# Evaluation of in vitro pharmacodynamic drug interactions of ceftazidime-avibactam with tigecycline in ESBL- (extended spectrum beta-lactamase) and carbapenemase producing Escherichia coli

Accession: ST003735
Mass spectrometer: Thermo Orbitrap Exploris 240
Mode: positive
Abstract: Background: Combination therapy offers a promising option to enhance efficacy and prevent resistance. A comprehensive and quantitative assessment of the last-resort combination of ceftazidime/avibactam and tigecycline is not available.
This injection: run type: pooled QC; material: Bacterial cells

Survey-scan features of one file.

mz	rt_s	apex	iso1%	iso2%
86.0963	1	3.6e6	-	-
150.0581	5	3.1e6	-	-
132.0653	5	2.5e6	-	-
106.0497	7	1.1e6	-	-
74.0599	7	8.6e5	-	-
90.0548	8	3.3e6	-	-
76.0391	9	9.4e5	-	-
86.0963	11	3.4e6	-	-
118.0861	12	3.5e6	-	-
150.0581	13	3.1e6	-	-
132.0653	13	2.5e6	-	-
72.0806	13	2.2e6	-	-
60.0443	13	1.2e6	-	-
117.0739	14	1.1e6	-	-
90.0548	16	3.4e6	-	-
104.0704	16	1.4e6	-	-
76.0392	16	9.1e5	-	-
118.0860	17	3.5e6	-	-
90.0548	18	3.7e6	-	-
60.0443	18	1.2e6	-	-
132.1017	20	7.6e6	-	-
132.0653	24	2.5e6	-	-
130.0497	25	1.2e6	-	-
72.0806	27	2.0e6	-	-
90.0548	29	3.3e6	-	-
120.0653	30	3.1e6	-	-
150.0581	30	3.1e6	-	-
76.0391	32	9.7e5	-	-
86.0963	37	3.6e6	-	-
150.0581	37	3.1e6	-	-
120.0653	37	3.1e6	-	-
60.0443	37	1.4e6	-	-
132.0653	38	2.6e6	-	-
90.0548	41	3.6e6	-	-
78.0241	41	2.2e6	-	-
74.0599	41	1.0e6	-	-
649.1231	41	7.9e5	-	-
611.1675	41	5.6e6	-	-
568.1910	41	3.5e6	40	31
69.9109	41	1.3e6	-	-
297.0821	42	7.6e6	6	20
463.1303	42	7.2e6	35	27
69.7998	42	5.9e6	-	-
357.0665	42	3.7e6	-	-
593.1570	42	3.5e6	47	37
224.0630	42	3.5e6	7	-
299.0614	42	3.3e6	-	-
248.0587	42	3.2e6	-	-
281.0508	42	3.0e6	-	-
485.2893	42	2.7e6	32	-
61.5755	42	2.6e6	-	-
613.1637	42	2.6e6	-	-
480.1567	42	2.3e6	24	-
506.2956	42	1.9e6	16	-
149.0447	42	1.7e6	-	-
322.0773	42	1.5e6	-	-
241.0741	42	1.4e6	-	-
167.0552	42	1.3e6	-	-
298.0811	42	1.2e6	-	-
688.1601	42	1.1e6	-	-
375.0946	42	1.1e6	-	-
73.0456	42	1.1e6	-	-
70.0217	42	1.1e6	-	-
359.0283	42	1.0e6	29	-
464.3577	42	1.0e6	-	-
389.1116	42	9.7e5	-	-
518.2955	42	9.5e5	-	-
225.0428	42	8.4e5	-	-
492.2796	42	7.5e5	-	-
508.3837	42	6.5e5	-	-
356.0685	43	5.0e6	-	-
468.3891	43	4.4e6	22	-
424.3630	43	4.4e6	20	-
512.4153	43	3.7e6	37	-
406.2432	43	3.2e6	-	-
600.4673	43	3.1e6	-	-
502.3159	43	2.3e6	33	-
452.3943	43	2.1e6	-	-
496.4203	43	2.1e6	29	-
438.3786	43	1.8e6	33	-
418.2432	43	1.8e6	16	-
540.4462	43	1.8e6	-	-
526.4308	43	1.7e6	31	-
482.4048	43	1.7e6	33	-
380.3368	43	1.5e6	-	-
363.3103	43	1.5e6	-	-
570.4570	43	1.5e6	32	-
614.4830	43	1.4e6	-	-
408.3681	43	1.4e6	-	-
584.4726	43	1.3e6	-	-
688.5194	43	1.1e6	34	-
732.5455	43	9.2e5	-	-
658.5088	43	8.7e5	-	-
570.4203	43	8.6e5	-	-
528.4102	43	8.2e5	-	-
577.1251	43	8.0e5	-	-
434.2746	43	7.9e5	-	-
396.3318	43	7.9e5	-	-
394.3525	43	7.6e5	-	-
672.5249	43	6.8e5	-	-
526.3948	43	6.8e5	-	-
614.4468	43	6.6e5	-	-
399.2502	43	6.3e5	-	-
702.5345	43	6.1e5	55	-
658.4727	43	6.1e5	-	-
680.4791	44	6.0e6	45	9
556.4413	44	3.8e6	-	-
716.2282	44	2.9e6	56	43
612.1650	44	2.7e6	-	-
503.1071	44	2.6e6	40	30
644.4934	44	1.8e6	27	-
269.1382	44	1.2e6	-	-
440.3579	44	1.1e6	-	-
382.0441	44	9.5e5	29	-
228.4163	44	9.1e5	-	-
504.3232	44	8.5e5	-	-
484.3838	44	8.0e5	-	-
315.0928	44	7.3e5	-	-
241.1432	44	6.8e5	-	-
482.3681	44	6.6e5	-	-
616.4625	44	6.4e5	-	-
721.5056	44	6.2e5	-	-
429.0885	45	7.8e6	32	22
642.2096	45	3.8e6	56	36
415.2113	45	3.7e6	28	-
536.1648	45	2.2e6	34	-
667.1759	45	1.5e6	-	-
790.2466	45	1.5e6	60	41
228.1956	45	1.4e6	-	-
86.2485	45	1.3e6	-	-
308.0254	45	1.3e6	-	-
432.2378	45	1.2e6	-	-
668.1756	45	1.1e6	58	24
741.1938	45	1.1e6	-	-
762.1787	45	9.7e5	52	38
742.1937	45	9.4e5	61	-
341.0175	45	8.6e5	-	-
611.1840	45	8.5e5	-	-
78.1352	45	8.3e5	-	-
761.2005	45	8.1e5	47	-
300.0608	45	7.8e5	-	-
689.1603	45	6.3e5	-	-
78.0241	46	3.0e6	-	-
686.1814	46	2.2e6	-	-
280.2632	46	2.1e6	22	-
687.1819	46	1.6e6	60	28
610.1833	46	1.1e6	-	-
685.1860	46	8.8e5	-	-
614.1625	46	7.9e5	-	-
358.0656	46	7.8e5	-	-
334.2350	46	7.3e5	-	-
78.2461	46	6.8e5	-	-
387.1929	47	3.0e6	22	-
338.3415	47	2.3e6	29	-
298.3465	47	2.3e6	24	-
298.2738	47	2.1e6	-	-
312.2530	47	1.8e6	-	-
268.2269	47	1.7e6	-	-
310.2374	47	1.6e6	-	-
130.0497	47	1.4e6	-	-
314.2688	47	1.1e6	-	-
316.2844	47	1.0e6	-	-
270.3154	47	9.3e5	-	-
760.1996	47	7.6e5	-	-
252.2320	47	7.4e5	-	-
296.2581	48	5.7e6	22	-
294.2425	48	2.4e6	23	-
299.2327	48	2.2e6	-	-
292.2269	48	1.6e6	20	-
347.2326	48	1.5e6	-	-
313.2483	48	1.3e6	-	-
344.2428	48	1.2e6	-	-
341.2069	48	9.4e5	-	-
370.2699	49	7.0e6	-	-
340.2229	49	5.5e6	-	-
72.0806	49	2.2e6	-	-
368.4249	49	1.8e6	24	-
327.1912	49	1.7e6	-	-
284.3309	49	1.6e6	-	-
333.2170	49	1.5e6	-	-
332.2793	49	1.2e6	-	-
330.2636	49	1.0e6	-	-
226.1800	49	1.0e6	-	-
380.2540	49	9.5e5	-	-
278.2476	49	9.1e5	-	-
200.1643	49	7.6e5	-	-
328.2479	49	7.4e5	-	-
398.2284	49	7.4e5	-	-
172.1330	49	6.7e5	-	-
227.1753	50	6.3e6	13	-
305.1857	50	3.5e6	-	-
368.2541	50	3.1e6	-	-
356.2542	50	3.1e6	-	-
261.1595	50	2.5e6	-	-
354.2385	50	2.5e6	21	-
158.1174	50	2.4e6	-	-
297.2171	50	1.8e6	-	-
358.3676	50	1.7e6	-	-
181.1334	50	1.3e6	-	-
301.2119	50	1.3e6	-	-
331.2008	50	1.1e6	-	-
402.2384	50	1.1e6	-	-
420.2491	50	1.0e6	-	-
386.2285	50	6.9e5	-	-
397.2109	50	6.6e5	-	-
427.2913	51	7.7e6	24	-
470.2969	51	7.0e6	18	-
491.2860	51	6.9e6	26	-
471.2445	51	5.9e6	21	-
539.3182	51	5.8e6	33	-
257.1858	51	4.8e6	15	-
213.1596	51	4.5e6	-	-
782.5371	51	4.2e6	-	-
392.2541	51	3.9e6	23	-
489.3066	51	3.7e6	-	-
685.4490	51	3.3e6	29	-
610.3550	51	3.3e6	-	-
399.2599	51	3.1e6	-	-
482.2968	51	3.0e6	16	-
473.2965	51	2.9e6	-	-
452.2499	51	2.9e6	-	-
784.5535	51	2.9e6	45	-
358.2698	51	2.8e6	-	-
556.3334	51	2.7e6	-	-
459.2599	51	2.5e6	31	-
683.3961	51	2.5e6	-	-
683.4330	51	2.5e6	37	-
374.1742	51	2.5e6	-	-
683.4692	51	2.3e6	-	-
461.2426	51	2.1e6	-	-
445.3017	51	2.0e6	-	-
657.3962	51	1.9e6	-	-
505.3016	51	1.8e6	-	-
432.2801	51	1.8e6	-	-
558.3279	51	1.8e6	31	-
525.3027	51	1.7e6	-	-
473.2753	51	1.6e6	25	-
423.2600	51	1.5e6	-	-
388.2539	51	1.5e6	-	-
697.4116	51	1.4e6	-	-
193.1698	51	1.4e6	-	-
596.3396	51	1.4e6	-	-
574.3439	51	1.4e6	-	-
344.2178	51	1.4e6	-	-
457.2654	51	1.3e6	-	-
437.2356	51	1.3e6	-	-
344.2281	51	1.3e6	-	-
358.2333	51	1.2e6	-	-
607.3805	51	1.2e6	-	-
291.1700	51	1.2e6	-	-
324.1915	51	1.1e6	-	-
552.3749	51	1.1e6	-	-
699.4642	51	1.1e6	-	-
471.2921	51	1.0e6	-	-
782.5024	51	1.0e6	-	-
239.1488	51	1.0e6	-	-
390.2021	51	9.4e5	-	-
481.2616	51	9.3e5	-	-
283.1748	51	9.2e5	-	-
385.1968	51	9.1e5	-	-
525.2691	51	8.6e5	-	-
287.1963	51	8.0e5	-	-
402.2232	51	7.8e5	-	-
425.2756	51	7.5e5	-	-
468.2452	51	7.3e5	-	-
247.1440	51	7.3e5	-	-
453.2090	51	6.6e5	-	-
414.2600	51	6.6e5	-	-
443.3229	51	6.2e5	-	-
229.1004	52	2.6e6	-	-
471.2809	52	2.4e6	-	-
371.1811	52	1.6e6	-	-
429.2705	52	1.2e6	-	-
511.2870	52	9.6e5	-	-
385.2442	52	8.5e5	-	-
582.3242	52	8.2e5	-	-
612.3343	52	7.6e5	-	-
369.1653	52	9.8e5	-	-
553.8010	52	9.5e5	-	-
303.2137	53	1.3e6	-	-
376.2551	53	8.3e5	-	-
118.0861	55	5.0e6	-	-
227.1389	55	3.0e6	12	-
191.1541	55	2.4e6	14	-
411.2599	55	1.8e6	24	-
527.2819	55	9.9e5	-	-
364.1839	55	9.9e5	-	-
440.2500	55	8.5e5	-	-
497.2714	56	2.4e6	22	-
261.1230	56	1.7e6	-	-
270.1922	56	1.6e6	-	-
415.2548	57	3.4e6	20	-
479.2971	57	2.2e6	24	-
374.2283	57	1.5e6	-	-
479.2624	57	1.1e6	-	-
431.2496	57	6.4e5	-	-
255.1701	58	3.0e6	15	-
376.1863	58	3.0e6	22	-
463.2887	58	2.2e6	-	-
485.2601	58	1.7e6	-	-
584.3282	58	1.7e6	30	-
259.1650	58	1.7e6	-	-
340.1864	58	1.2e6	-	-
225.1232	58	1.1e6	-	-
321.1806	58	9.9e5	-	-
328.1866	58	8.9e5	-	-
169.0970	58	6.8e5	-	-
397.2442	58	6.3e5	-	-
242.1861	59	3.7e6	-	-
782.5372	59	2.7e6	52	-
660.4729	59	1.4e6	-	-
371.2285	59	1.3e6	-	-
196.1160	59	1.1e6	-	-
360.1584	59	1.0e6	-	-
178.0683	59	8.0e5	-	-
406.1970	59	6.1e5	-	-
366.2359	60	5.5e6	19	-
586.3802	60	3.4e6	31	-
683.4690	60	3.1e6	36	-
471.2446	60	2.2e6	-	-
709.4826	60	1.8e6	43	-
768.5216	60	1.7e6	-	-
247.1109	60	1.3e6	-	-
707.4665	60	1.1e6	36	-
151.1228	60	1.1e6	-	-
316.1288	60	1.1e6	-	-
183.1490	60	1.0e6	-	-
428.2947	60	1.0e6	-	-
412.2228	60	9.6e5	-	-
201.1232	60	9.3e5	-	-
780.5214	60	8.9e5	38	-
477.2467	60	7.7e5	-	-
243.1490	60	7.1e5	-	-
449.2731	60	6.9e5	-	-
173.1283	60	6.7e5	-	-
570.3486	60	6.7e5	-	-
443.2496	60	6.2e5	-	-
413.2755	61	6.8e6	21	-
588.4323	61	6.5e6	25	-
669.4534	61	5.9e6	34	-
289.1542	61	3.9e6	18	-
181.0970	61	3.4e6	8	80
382.2099	61	3.3e6	23	-
489.2735	61	2.9e6	21	-
330.2383	61	2.6e6	27	-
199.1803	61	2.5e6	-	-
376.2227	61	2.4e6	22	-
461.2730	61	1.8e6	23	-
364.2203	61	1.8e6	16	-
213.1232	61	1.6e6	-	-
482.2966	61	1.4e6	24	-
693.4510	61	1.2e6	38	-
360.1918	61	1.2e6	-	-
211.1075	61	1.1e6	-	-
588.3420	61	1.1e6	-	-
185.1647	61	1.1e6	-	-
620.3643	61	1.0e6	-	-
295.1107	61	9.9e5	-	-
766.5059	61	8.8e5	50	-
445.3017	61	7.9e5	-	-
183.1126	61	7.6e5	-	-
558.3277	61	7.0e5	-	-
572.3104	61	6.9e5	-	-
300.1550	61	6.5e5	-	-
586.3263	61	6.3e5	-	-
199.1075	62	4.6e6	13	-
659.4695	62	3.5e6	-	-
655.4378	62	3.5e6	35	-
657.4538	62	3.4e6	35	-
510.3279	62	3.3e6	29	-
360.2126	62	2.8e6	18	-
350.1741	62	1.6e6	-	-
505.3017	62	1.3e6	26	-
246.1826	62	1.2e6	-	-
754.5060	62	1.2e6	63	-
380.1942	62	1.0e6	-	-
622.4163	62	9.0e5	31	-
171.1490	62	8.8e5	-	-
337.2230	62	8.8e5	-	-
408.2489	62	8.1e5	-	-
332.2177	63	4.6e6	19	-
326.2071	63	3.9e6	18	12
314.2071	63	3.7e6	18	-
643.4379	63	3.5e6	36	-
394.2333	63	3.0e6	21	-
560.4009	63	2.6e6	32	-
199.1439	63	2.2e6	-	-
350.2046	63	2.0e6	19	-
572.4011	63	1.6e6	30	-
366.1786	63	1.2e6	18	-
681.4511	63	8.9e5	-	-
548.2836	63	7.4e5	-	-
641.4223	63	7.0e5	-	-
268.1289	63	6.9e5	-	-
313.1544	63	6.4e5	-	-
302.2070	63	6.2e5	-	-
338.2046	64	2.6e6	-	-
318.2020	64	2.2e6	-	-
532.3100	64	1.2e6	34	-
631.4380	64	9.6e5	-	-
